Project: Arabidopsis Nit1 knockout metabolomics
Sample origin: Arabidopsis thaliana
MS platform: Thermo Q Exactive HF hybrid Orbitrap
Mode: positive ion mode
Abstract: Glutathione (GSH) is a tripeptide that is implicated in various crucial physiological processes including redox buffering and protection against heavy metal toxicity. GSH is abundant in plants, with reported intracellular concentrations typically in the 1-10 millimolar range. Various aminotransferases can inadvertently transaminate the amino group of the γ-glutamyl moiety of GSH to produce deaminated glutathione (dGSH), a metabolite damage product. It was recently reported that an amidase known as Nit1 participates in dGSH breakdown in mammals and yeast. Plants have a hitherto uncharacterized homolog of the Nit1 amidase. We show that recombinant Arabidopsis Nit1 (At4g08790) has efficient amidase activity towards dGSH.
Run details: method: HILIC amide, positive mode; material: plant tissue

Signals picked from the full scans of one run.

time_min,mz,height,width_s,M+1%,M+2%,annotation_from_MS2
0.87,536.1664,1.5e7,2,50,32,
0.87,663.4548,9.4e6,2,46,11,
0.91,279.1596,1.4e7,2,17,2,
0.95,187.1267,7.3e6,2,-,-,
1.00,191.0818,7.8e6,2,10,-,C10H11N2O2+
1.02,207.1594,5.7e7,2,11,1,C10H23O4+
1.02,224.1860,1.6e7,2,11,-,C10H26NO4+
1.02,163.1331,3.1e7,2,8,1,
1.03,234.0984,4.7e8,2,11,9,C10H20NOS2+
1.03,228.1963,3.0e7,2,13,-,C13H26NO2+
1.03,467.1896,1.4e7,2,23,17,
1.05,171.1494,1.0e8,2,10,-,
1.05,220.0828,1.5e8,2,9,9,
1.05,149.1175,4.6e7,2,8,-,
1.05,166.1441,7.7e6,2,8,-,
1.07,206.0670,5.7e7,2,8,9,
1.08,202.1262,4.3e8,2,11,4,
1.09,192.0513,3.8e8,2,7,9,
1.09,128.0530,1.2e7,2,-,-,C6H10NS+
1.10,341.2804,1.7e7,2,19,-,CUDA (internal standard); C19H36N2O3 [M+H]+
1.11,178.0357,1.4e9,2,6,9,
1.11,114.0374,3.3e8,2,0,4,
1.11,188.1106,9.6e7,2,10,4,
1.11,119.0527,3.1e7,2,5,5,C5H11OS+
1.11,355.0643,2.6e7,2,14,17,
1.11,115.0407,1.8e7,2,1,4,
1.11,179.0350,1.4e7,2,-,-,
1.11,71.9904,9.8e6,2,-,-,
1.13,164.0201,9.8e6,3,3,-,C5H10NOS2+
1.13,191.1103,1.4e7,2,11,-,C9H19O2S+
1.13,119.0528,1.1e7,2,-,-,C5H11OS+
1.15,174.0950,5.8e7,2,8,4,C8H16NOS+
1.16,204.1445,1.2e7,2,8,-,
1.17,121.0861,2.6e7,2,6,1,
1.19,160.0792,5.9e8,2,7,5,C7H14NOS+
1.22,87.0265,2.8e7,3,5,5,C4H7S+
1.22,129.0370,7.1e7,3,7,4,C6H9OS+
1.22,163.0901,5.3e7,2,6,5,
1.22,291.1199,1.2e7,2,13,10,C12H23N2O2S2+
1.22,168.0456,9.5e6,3,8,-,
1.23,146.0635,2.6e9,3,7,5,C6H12NOS+
1.23,101.0421,3.8e7,3,6,4,
1.23,147.0632,1.7e7,3,-,-,
1.24,98.0602,5.6e7,3,6,-,C5H8NO+
1.24,132.0479,8.2e7,3,5,4,
1.24,61.0110,1.1e7,3,-,-,
1.27,205.0975,1.1e7,2,11,-,C11H13N2O2+
1.28,244.1912,1.7e7,2,12,-,C13H26NO3+
1.28,226.1805,8.5e6,2,15,-,
1.29,764.5318,1.6e7,2,47,15,
1.30,117.1024,2.6e7,2,5,-,
1.30,114.0915,2.4e8,2,7,-,
1.31,227.1758,8.4e6,2,13,-,
1.33,400.1245,7.3e6,2,20,-,C17H22NO10+
1.34,200.1285,3.3e7,2,10,-,
1.35,336.1083,8.5e7,2,18,2,
1.35,353.1349,3.4e7,2,17,-,C16H21N2O7+
1.35,264.0299,7.3e6,2,7,13,
1.36,268.0135,6.2e7,2,7,13,
1.36,250.0029,1.0e7,1,-,-,
1.36,221.1210,2.4e7,2,-,-,
1.36,203.1104,9.6e6,2,-,-,
1.36,252.0727,9.2e6,2,-,-,C9H18NO3S2+
1.37,210.0080,1.1e8,2,5,14,
1.37,170.1178,3.1e7,2,9,-,C9H16NO2+
1.37,188.1284,1.6e7,2,9,-,C9H18NO3+
1.37,162.0408,1.1e7,2,8,-,C6H12NS2+
1.37,96.0445,7.5e6,1,-,-,
1.38,265.1044,6.1e7,2,10,8,C10H21N2O2S2+
1.38,323.1244,4.5e7,2,16,-,
1.38,306.0978,2.5e7,2,16,-,C15H16NO6+
1.38,294.0292,1.0e7,2,10,14,
1.38,266.0343,1.0e7,2,9,14,
1.38,86.0602,8.6e6,1,-,-,
1.38,251.0887,7.9e6,2,-,-,C9H19N2O2S2+
1.40,195.1231,3.2e7,2,9,1,
1.41,575.1769,3.9e7,2,31,7,C28H31O13+
1.41,239.1493,9.7e6,2,11,-,C10H23O6+
1.41,610.2140,9.6e6,3,31,7,C28H36NO14+
1.42,300.2022,8.1e6,2,12,2,C12H26O7 [M+NH4]+
1.43,369.1186,6.5e7,3,19,3,C17H21O9+
1.44,354.0682,8.8e6,3,12,8,
1.44,344.2285,8.0e6,3,15,3,C14H30O8 [M+NH4]+
1.44,207.0656,7.8e6,5,12,1,C11H11O4+
1.46,89.0711,9.3e6,2,4,-,
1.46,151.0967,1.2e7,2,7,-,
1.49,191.0818,7.4e6,3,12,-,C10H11N2O2+
1.52,116.0530,6.0e7,2,6,4,C5H10NS+
1.52,180.0514,4.9e7,2,6,9,C6H14NOS2+
1.54,123.0555,9.0e7,2,6,-,
1.57,220.1370,1.1e7,3,11,5,C10H22NO2S+
1.60,102.0374,2.9e7,2,4,5,C4H8NS+
1.67,144.9824,8.5e7,3,4,46,
1.69,186.2219,1.1e8,3,13,1,C12H28N+
2.06,436.1819,3.7e8,5,21,4,
2.06,239.0917,3.1e7,6,13,1,C12H15O5+
2.06,457.1111,1.6e7,7,21,7,
2.06,441.1370,1.4e7,7,22,4,
2.09,144.9823,1.3e7,7,-,-,
2.09,257.1023,1.1e7,6,14,-,C12H17O6+
2.09,464.2131,9.5e6,6,19,-,
2.12,141.0040,1.4e7,5,4,9,
2.15,192.0657,2.1e7,5,12,-,
2.16,207.1382,4.6e7,5,14,-,C13H19O2+
2.16,404.2284,3.5e7,5,21,4,C19H34NO8+
2.16,225.1488,2.1e7,5,14,1,C13H21O3+
2.16,302.1601,1.2e7,4,16,2,Phenylethyl 2-Glucoside; C14H20O6 [M+NH4]+
2.20,144.9823,2.9e7,2,4,44,
2.21,130.1592,5.6e8,2,0,-,
2.21,298.0972,2.6e8,3,11,4,5'-methylthioadenosine; C11H15N5O3S [M+H]+
2.21,131.1624,4.8e7,2,4,-,
2.21,302.1238,3.7e7,6,-,-,C13H20NO7+
2.21,237.1124,2.2e7,5,12,-,C13H17O4+
2.21,133.1013,1.2e7,5,11,-,C10H13+
2.21,285.0972,1.2e7,5,15,-,
2.21,136.0619,9.5e6,3,6,-,C5H6N5+
2.21,137.0962,7.7e6,3,8,-,C9H13O+
2.22,191.1432,2.0e7,5,15,-,
2.22,371.2069,1.8e7,4,19,4,
2.22,209.1539,1.7e7,5,15,-,
2.24,102.0551,1.5e7,4,-,-,
2.33,352.1509,2.3e7,5,17,2,C16H22N3O6+
2.35,369.1186,2.6e7,11,-,-,C17H21O9+
2.35,288.1446,1.9e7,4,13,1,
2.35,127.0504,9.4e6,5,5,-,Thymine; C5H6N2O2 [M+H]+
2.37,146.0636,7.6e6,41,-,-,C6H12NOS+
2.39,169.1899,3.0e7,3,7,-,
2.40,310.1653,1.5e7,3,15,-,C16H24NO5 [M]+
2.41,103.0578,7.6e6,4,6,4,C5H11S+
2.43,436.1819,1.4e8,6,20,4,
2.43,239.0917,1.4e7,5,14,1,C12H15O5+
2.43,403.3615,8.7e6,3,26,4,
2.46,150.1428,1.3e8,1,12,1,
2.47,91.0693,1.1e7,3,4,-,
2.47,368.0838,8.4e6,5,14,8,C13H22NO7S2+
2.49,119.0527,1.4e7,2,6,5,
2.49,165.0582,1.0e8,4,7,4,
2.50,147.0476,1.0e8,4,7,4,
2.51,119.0527,1.6e7,4,6,5,
2.51,375.3302,9.2e6,4,21,3,
2.53,298.0973,3.8e7,6,11,4,5'-methylthioadenosine; C11H15N5O3S [M+H]+
2.54,302.1239,1.8e7,6,14,2,C13H20NO7+
2.54,298.1864,8.2e6,5,13,2,
2.57,128.1435,8.1e6,2,9,-,C8H18N+
2.58,292.1031,2.6e7,4,11,2,C11H18NO8+
2.58,207.1383,2.3e7,6,14,1,C13H19O2+
2.58,404.2285,2.0e7,6,20,4,C19H34NO8+
2.58,180.0869,1.3e7,5,5,-,
2.58,225.1488,1.0e7,6,-,-,C13H21O3+
2.59,102.1278,8.1e8,3,0,-,C6H16N+
2.59,266.2442,1.6e7,2,13,-,
2.59,103.1310,5.4e7,3,3,-,
2.61,191.1433,7.9e6,5,16,-,
2.61,237.1124,7.8e6,4,13,-,C13H17O4+
2.61,381.1145,7.4e6,17,-,-,C13H21N2O11+
2.64,61.0400,1.4e7,6,1,-,
2.66,288.1446,8.3e6,7,15,-,
2.69,247.1081,1.0e7,7,15,-,N-Acetyltryptophan; C13H14N2O3 [M+H]+
2.71,278.1239,9.5e7,6,13,2,C11H20NO7+
2.71,81.0336,1.6e7,6,5,-,C5H5O+
2.73,88.1122,1.2e7,2,6,-,
2.81,354.0681,1.6e8,6,14,8,
2.87,291.2361,1.0e7,2,16,-,
2.91,74.0965,3.2e7,1,12,-,
2.93,207.0654,4.1e8,8,12,1,C11H11O4+
2.93,74.0965,1.0e8,2,4,-,
2.93,387.1290,2.3e7,9,20,3,
2.93,425.0849,2.3e7,9,17,-,
2.93,175.0392,1.3e7,8,10,-,C10H7O3+
2.93,147.0442,7.9e6,8,9,-,
2.93,409.1110,7.3e6,5,26,-,
2.96,404.1556,1.7e8,7,18,3,
2.96,130.0864,1.8e7,2,7,-,
3.00,216.1233,3.8e7,5,11,-,
3.00,147.0952,1.1e7,3,8,-,
3.02,60.0811,1.1e7,1,-,-,
3.04,60.0811,3.3e7,2,5,-,
3.06,404.2285,1.1e7,7,-,-,
3.07,118.1228,1.5e8,3,6,-,
3.09,207.1382,1.0e8,7,14,1,
3.09,387.2019,1.5e7,7,-,-,
3.09,113.1636,1.4e7,3,4,-,
3.09,225.1486,8.1e6,7,13,-,
3.10,104.1071,1.9e8,3,5,-,C5H14NO+
3.15,164.0741,1.1e7,2,-,-,
3.17,103.0577,9.9e7,2,6,5,C5H11S+
3.17,120.0843,1.1e7,2,6,4,C5H14NS+
3.21,286.2746,9.3e6,3,16,-,
3.22,354.0681,8.5e7,7,14,8,
3.22,164.0742,2.0e7,6,6,5,
3.22,147.0476,1.5e7,8,6,4,
3.23,130.0502,9.0e6,4,-,-,
3.25,340.0524,9.4e6,6,-,-,
3.25,100.1122,1.3e8,2,0,-,
3.25,486.2340,1.3e7,2,24,5,
3.25,101.1155,8.4e6,1,-,-,
3.28,130.0500,1.0e7,5,-,-,
3.28,369.1185,1.2e7,6,17,3,C17H21O9+
3.28,151.0425,1.1e7,3,5,4,
3.28,133.0319,9.0e6,3,5,6,
